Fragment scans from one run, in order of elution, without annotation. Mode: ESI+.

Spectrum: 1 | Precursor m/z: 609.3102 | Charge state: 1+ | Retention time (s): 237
mz	Relative
609.3070	1000
$$$$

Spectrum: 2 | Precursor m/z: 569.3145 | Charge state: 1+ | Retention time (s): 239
mz	Relative
569.3126	1000
$$$$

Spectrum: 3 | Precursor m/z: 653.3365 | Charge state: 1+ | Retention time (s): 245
mz	Relative
653.3340	1000
$$$$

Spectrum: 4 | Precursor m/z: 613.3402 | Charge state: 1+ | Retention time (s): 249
mz	Relative
613.3382	1000
$$$$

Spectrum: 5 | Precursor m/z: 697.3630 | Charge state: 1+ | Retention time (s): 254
mz	Relative
697.3594	1000
$$$$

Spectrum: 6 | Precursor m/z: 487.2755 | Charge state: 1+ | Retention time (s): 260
mz	Relative
60.9330	428
66.9898	408
68.0206	542
75.0718	438
84.0803	962
101.0589	682
104.9038	444
107.1015	477
109.0446	449
116.9173	476
117.0534	750
119.9563	425
191.0320	445
195.0659	483
274.1168	492
288.0465	501
298.1321	496
299.2337	417
310.8919	476
339.6584	443
344.4026	489
376.6967	512
405.4432	479
442.8470	459
443.1717	495
454.7620	807
469.1999	1000
476.0140	520
$$$$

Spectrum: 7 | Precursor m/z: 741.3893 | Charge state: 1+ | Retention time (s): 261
mz	Relative
741.3850	1000
$$$$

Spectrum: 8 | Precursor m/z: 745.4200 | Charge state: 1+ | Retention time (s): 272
mz	Relative
745.4157	1000
$$$$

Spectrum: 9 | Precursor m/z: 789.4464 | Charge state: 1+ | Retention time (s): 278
mz	Relative
789.4422	1000
789.5657	37
789.6237	30
$$$$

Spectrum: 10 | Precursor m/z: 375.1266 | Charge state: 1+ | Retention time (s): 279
mz	Relative
315.2275	5
375.1265	1000
$$$$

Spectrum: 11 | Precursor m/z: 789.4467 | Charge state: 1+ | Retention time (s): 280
mz	Relative
789.4420	1000
789.6228	30
$$$$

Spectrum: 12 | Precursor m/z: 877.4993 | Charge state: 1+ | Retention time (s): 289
mz	Relative
877.4947	1000
877.6411	33
877.7070	34
$$$$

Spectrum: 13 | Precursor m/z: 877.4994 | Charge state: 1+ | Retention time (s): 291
mz	Relative
877.4951	1000
877.6422	31
877.7072	36
$$$$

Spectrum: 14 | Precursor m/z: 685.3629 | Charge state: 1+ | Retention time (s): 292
mz	Relative
685.3594	1000
$$$$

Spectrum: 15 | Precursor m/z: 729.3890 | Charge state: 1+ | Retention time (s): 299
mz	Relative
729.3862	1000
$$$$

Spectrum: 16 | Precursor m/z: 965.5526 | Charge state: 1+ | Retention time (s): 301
mz	Relative
965.5466	1000
965.7111	48
965.7928	42
$$$$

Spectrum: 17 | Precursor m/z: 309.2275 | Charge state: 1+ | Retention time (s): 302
mz	Relative
59.0490	314
96.0438	282
130.0855	312
249.1577	304
275.0907	439
277.1588	1000
291.0820	396
291.1725	420
$$$$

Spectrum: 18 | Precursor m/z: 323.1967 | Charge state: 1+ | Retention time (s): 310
mz	Relative
115.0746	51
126.0908	151
136.0751	31
166.0859	58
180.1009	26
263.0688	23
263.1383	31
264.1216	31
287.9985	22
291.1693	213
305.1898	20
308.0682	20
323.1975	1000
$$$$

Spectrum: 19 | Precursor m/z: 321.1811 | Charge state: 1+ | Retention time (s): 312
mz	Relative
101.0596	31
108.0805	21
108.8446	20
115.0752	34
120.0806	50
138.0910	45
150.0913	64
152.0705	41
164.0704	131
168.1016	163
178.0858	83
180.1012	70
196.0970	75
196.1328	98
217.0967	52
235.1073	54
261.1228	25
261.1603	68
272.1273	29
275.1749	79
289.1180	58
289.1555	36
293.0800	51
293.1861	28
303.1373	22
303.1689	102
306.0512	19
321.1821	1000
$$$$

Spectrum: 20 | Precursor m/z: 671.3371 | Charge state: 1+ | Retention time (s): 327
mz	Relative
670.3304	1000
671.3328	956
$$$$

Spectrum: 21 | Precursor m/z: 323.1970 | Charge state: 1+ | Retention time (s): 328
mz	Relative
83.0852	89
101.0591	20
126.0908	852
151.0383	41
166.0857	395
168.1010	25
182.1171	21
198.1122	89
206.1168	33
263.0695	30
263.1751	23
287.9983	26
291.1696	1000
305.1869	27
308.0679	31
323.1981	626
$$$$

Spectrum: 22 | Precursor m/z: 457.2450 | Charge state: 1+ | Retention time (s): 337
mz	Relative
72.0803	26
97.0757	10
114.1019	138
131.1284	114
225.0880	5
267.1013	15
274.1407	7
295.0939	9
299.1268	21
317.1485	13
333.1907	27
334.1747	13
380.1842	7
397.2074	5
398.1942	26
408.1863	6
413.0817	9
439.2323	35
440.2154	33
457.2396	1000
$$$$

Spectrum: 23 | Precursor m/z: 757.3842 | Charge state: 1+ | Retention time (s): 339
mz	Relative
757.3770	1000
$$$$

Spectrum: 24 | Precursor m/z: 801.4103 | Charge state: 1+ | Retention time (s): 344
mz	Relative
801.4036	1000
$$$$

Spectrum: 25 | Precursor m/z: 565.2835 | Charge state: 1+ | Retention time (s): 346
mz	Relative
564.1925	19
565.2040	189
565.2791	1000
$$$$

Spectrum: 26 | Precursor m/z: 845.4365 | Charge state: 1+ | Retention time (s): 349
mz	Relative
845.4289	1000
$$$$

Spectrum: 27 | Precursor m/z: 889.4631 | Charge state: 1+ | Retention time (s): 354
mz	Relative
74.0455	818
82.1096	589
156.8573	641
275.2037	637
525.0948	687
546.7303	626
546.8094	1000
785.9976	624
$$$$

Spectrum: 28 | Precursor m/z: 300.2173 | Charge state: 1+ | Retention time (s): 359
mz	Relative
85.0282	577
300.2180	1000
$$$$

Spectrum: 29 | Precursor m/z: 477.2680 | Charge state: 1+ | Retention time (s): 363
mz	Relative
476.2531	58
476.2887	43
477.2542	1000
477.3082	399
$$$$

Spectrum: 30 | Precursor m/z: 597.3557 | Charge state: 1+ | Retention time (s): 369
mz	Relative
345.1796	91
346.1827	181
347.1853	133
470.2626	89
471.2664	469
472.2691	1000
597.3543	394
$$$$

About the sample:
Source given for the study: environmental samples
MS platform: LTQ Orbitrap Elite
Study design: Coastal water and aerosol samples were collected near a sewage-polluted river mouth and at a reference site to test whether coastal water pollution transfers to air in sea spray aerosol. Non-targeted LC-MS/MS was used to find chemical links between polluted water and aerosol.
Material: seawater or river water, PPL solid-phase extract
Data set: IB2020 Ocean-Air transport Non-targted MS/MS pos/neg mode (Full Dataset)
